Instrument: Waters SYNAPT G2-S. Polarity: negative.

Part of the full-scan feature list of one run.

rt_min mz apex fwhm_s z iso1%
11.62 383.1876 5.1e5 9 1 30
11.62 283.2625 2.9e4 9 - -
11.62 180.9996 1.6e4 40 - -
11.62 213.0078 1.4e4 32 - -
11.62 202.9868 1.1e4 15 - -
11.62 607.0881 9.7e3 34 - -
11.62 431.1922 9.7e3 17 - -
11.62 377.0614 7.6e3 39 - -
11.62 315.1679 7.1e3 17 - -
11.62 351.2251 6.8e3 17 - -
11.62 287.0345 6.1e3 15 - -
11.62 507.1044 5.7e3 26 - -
11.62 213.0618 3.9e3 23 - -
11.62 393.2264 3.9e3 23 - -
11.62 353.1382 3.7e3 21 - -
11.62 160.9375 3.5e3 54 - -
11.62 395.2453 3.3e3 19 - -
11.65 217.0184 7.2e3 17 - -
11.65 262.0110 7.2e3 15 - -
11.65 185.0154 6.7e3 10 - -
11.65 289.0667 6.2e3 21 - -
11.65 243.0270 5.9e3 16 - -
11.65 361.1398 5.3e3 17 - -
11.65 291.9891 4.1e3 15 - -
11.65 468.9536 2.5e3 19 - -
11.68 218.0036 7.9e3 124 - -
11.68 374.9816 5.6e3 17 - -
11.68 316.9405 3.9e3 27 - -
11.68 838.5869 3.8e3 38 - -
11.68 249.0281 3.4e3 23 - -
11.72 582.9804 1.5e4 21 - -
11.72 496.9606 1.1e4 19 - -
11.72 324.0286 5.1e3 14 - -
11.72 211.0367 4.3e3 21 - -
11.72 255.2320 4.1e3 113 - -
11.75 326.0395 5.2e3 29 - -
11.75 269.0627 3.5e3 12 - -
11.78 270.9912 6.5e3 21 - -
11.78 250.9713 6.3e3 40 - -
11.78 579.0692 5.3e3 10 - -
11.78 430.9743 4.5e3 14 - -
11.78 290.9642 3.8e3 26 - -
11.78 330.8981 3.7e3 12 - -
11.78 424.9893 3.6e3 11 - -
11.78 204.9294 2.7e3 29 - -
11.82 236.9970 6.2e3 14 - -
11.82 431.0388 5.4e3 17 - -
11.82 384.9996 5.2e3 13 - -
11.82 436.9884 4.4e3 17 - -
11.82 322.2146 3.6e3 15 - -
11.82 353.0200 3.5e3 26 - -
11.82 188.0078 2.7e3 11 - -
11.82 397.1303 2.6e3 13 - -
11.85 198.8646 3.8e3 38 - -
11.85 485.2211 3.2e3 11 - -
11.85 561.1080 3.2e3 36 - -
11.85 299.9187 3.1e3 19 - -
11.85 327.1086 3.1e3 17 - -
11.89 338.2057 1.6e4 147 - -
11.89 359.1450 9.2e3 61 - -
11.89 277.0122 8.8e3 13 - -
11.89 342.9763 7.8e3 32 - -
11.89 137.0258 5.2e3 71 - -
11.89 468.9952 4.7e3 17 - -
11.89 492.9840 3.9e3 9 - -
11.89 324.9729 3.8e3 28 - -
11.89 276.0424 3.6e3 13 - -
11.89 345.0602 2.8e3 21 - -
11.93 325.0374 9.6e3 70 - -
11.93 280.9707 4.9e3 15 - -
11.93 381.2369 4.2e3 9 - -
11.93 233.9656 3.2e3 21 - -
11.96 266.9981 8.4e3 23 - -
11.96 262.0120 6.8e3 19 - -
11.96 286.8565 4.3e3 19 - -
11.96 466.3055 2.5e3 49 - -
12.00 192.9884 5.6e3 39 - -
12.00 351.0472 5.0e3 19 - -
12.00 349.1103 4.8e3 27 - -
12.00 291.9976 4.8e3 21 - -
12.00 195.0569 4.1e3 15 - -
12.00 213.9972 3.8e3 15 - -
12.00 241.0450 3.3e3 11 - -
12.00 155.9509 3.1e3 10 - -
12.00 228.9803 3.1e3 16 - -
12.03 277.0187 8.6e3 18 - -
12.03 579.0570 6.3e3 19 - -
12.03 337.9999 6.3e3 17 - -
12.03 285.0081 6.1e3 17 - -
12.03 223.9980 4.1e3 10 - -
12.03 494.0379 3.7e3 14 - -
12.03 354.2161 3.5e3 12 - -
12.07 185.0124 8.5e3 10 - -
12.07 365.0676 7.2e3 50 - -
12.07 278.9913 3.8e3 8 - -
12.07 165.0263 3.6e3 19 - -
12.07 185.9590 3.6e3 23 - -
12.07 147.0313 2.6e3 16 - -
12.10 219.0050 4.4e3 27 - -
12.10 295.1797 4.0e3 12 - -
12.10 540.9916 2.8e3 21 - -
12.13 296.9833 6.0e3 14 - -
12.13 236.9596 5.7e3 31 - -
12.13 159.9401 5.5e3 128 - -
12.13 492.9874 4.9e3 19 - -
12.13 264.9340 3.6e3 17 - -
12.13 507.1142 3.3e3 31 - -
12.13 424.9842 3.3e3 19 - -
12.13 219.1078 2.8e3 12 - -
12.17 292.9819 5.8e3 38 - -
12.17 415.0528 5.1e3 29 - -
12.17 303.0009 4.9e3 23 - -
12.17 385.0043 4.8e3 17 - -
12.17 431.0465 4.1e3 19 - -
12.17 179.0681 3.4e3 47 - -
12.20 361.0604 5.4e3 13 - -
12.20 219.1000 4.8e3 34 - -
12.20 289.0698 3.9e3 15 - -
12.20 217.0331 3.2e3 21 - -
12.20 276.0525 3.1e3 8 - -
12.24 495.0510 7.8e3 63 - -
12.24 232.9797 4.0e3 40 - -
12.24 229.9502 3.7e3 15 - -
12.24 451.0712 3.7e3 19 - -
12.24 368.9655 3.6e3 29 - -
12.24 202.8580 2.9e3 17 - -
12.24 373.0117 2.3e3 15 - -
12.28 310.1752 4.0e4 160 - -
12.28 197.0236 1.0e4 48 - -
12.28 315.1684 9.3e3 34 - -
12.28 196.9847 8.9e3 36 - -
12.28 330.9771 7.9e3 46 - -
12.28 338.0009 6.0e3 13 - -
12.28 396.1344 5.7e3 111 - -
12.28 277.0850 5.7e3 15 - -
12.28 377.1607 5.6e3 57 - -
12.28 351.2182 5.5e3 50 - -
12.28 313.0004 4.7e3 23 - -
12.28 200.9392 3.7e3 17 - -
12.28 362.0572 3.5e3 11 - -
12.28 332.9233 3.3e3 28 - -
12.31 225.0584 4.5e3 19 - -
12.31 165.0368 3.8e3 27 - -
12.31 155.0123 3.1e3 19 - -
12.31 196.0007 3.1e3 44 - -
12.31 363.2137 3.1e3 15 - -
12.31 431.1912 3.0e3 15 - -
12.31 339.3531 2.4e3 11 - -
12.35 518.9713 1.6e4 61 - -
12.35 363.0860 7.5e3 53 - -
12.35 351.0424 4.8e3 17 - -
12.35 319.0296 4.0e3 19 - -
12.35 214.0035 3.8e3 27 - -
12.35 164.0371 3.0e3 17 - -
12.35 119.0499 2.6e3 36 - -
12.35 180.0275 2.5e3 23 - -
12.38 409.0609 6.1e3 12 - -
12.38 225.0005 5.6e3 17 - -
12.38 324.9795 4.0e3 23 - -
12.38 447.1426 3.9e3 40 - -
12.38 313.0431 3.4e3 16 - -
12.38 245.0184 3.2e3 15 - -
12.38 260.0569 3.1e3 17 - -
12.38 276.0324 2.9e3 23 - -
12.38 303.1990 2.8e3 42 - -
12.38 474.9696 2.5e3 25 - -
12.42 213.0089 1.0e4 33 - -
12.42 235.0992 6.9e3 81 - -
12.42 169.9998 4.0e3 19 - -
12.42 277.1751 3.5e3 8 - -
12.42 263.8744 2.9e3 21 - -
12.45 361.0557 6.0e3 36 - -
12.45 242.9841 5.0e3 19 - -
12.45 374.9898 4.6e3 14 - -
12.45 144.0438 4.2e3 37 - -
12.45 430.9712 3.3e3 10 - -
12.45 304.9763 3.0e3 16 - -
12.45 265.8770 2.9e3 27 - -
12.48 308.0043 2.9e3 25 - -
12.48 132.9231 2.7e3 14 - -
12.52 225.0542 5.6e3 15 - -
12.52 250.9799 5.6e3 13 - -
12.52 257.0431 4.9e3 15 - -
12.52 366.0373 3.9e3 23 - -
12.52 216.0101 3.8e3 28 - -
12.52 327.0045 3.3e3 16 - -
12.52 145.0493 2.8e3 36 - -
12.55 342.9837 7.2e3 21 - -
12.55 287.0301 4.0e3 10 - -
12.55 342.0042 3.9e3 17 - -
12.55 384.1890 3.0e3 21 - -
12.55 346.9642 2.6e3 19 - -
12.55 515.1301 2.4e3 21 - -
12.55 174.9301 2.3e3 13 - -
12.58 196.9828 7.6e3 19 - -
12.58 326.0386 4.3e3 50 - -
12.58 286.9832 4.1e3 15 - -
12.58 397.1285 3.9e3 11 - -
12.58 204.9292 2.3e3 11 - -
12.63 262.0326 3.4e3 17 - -
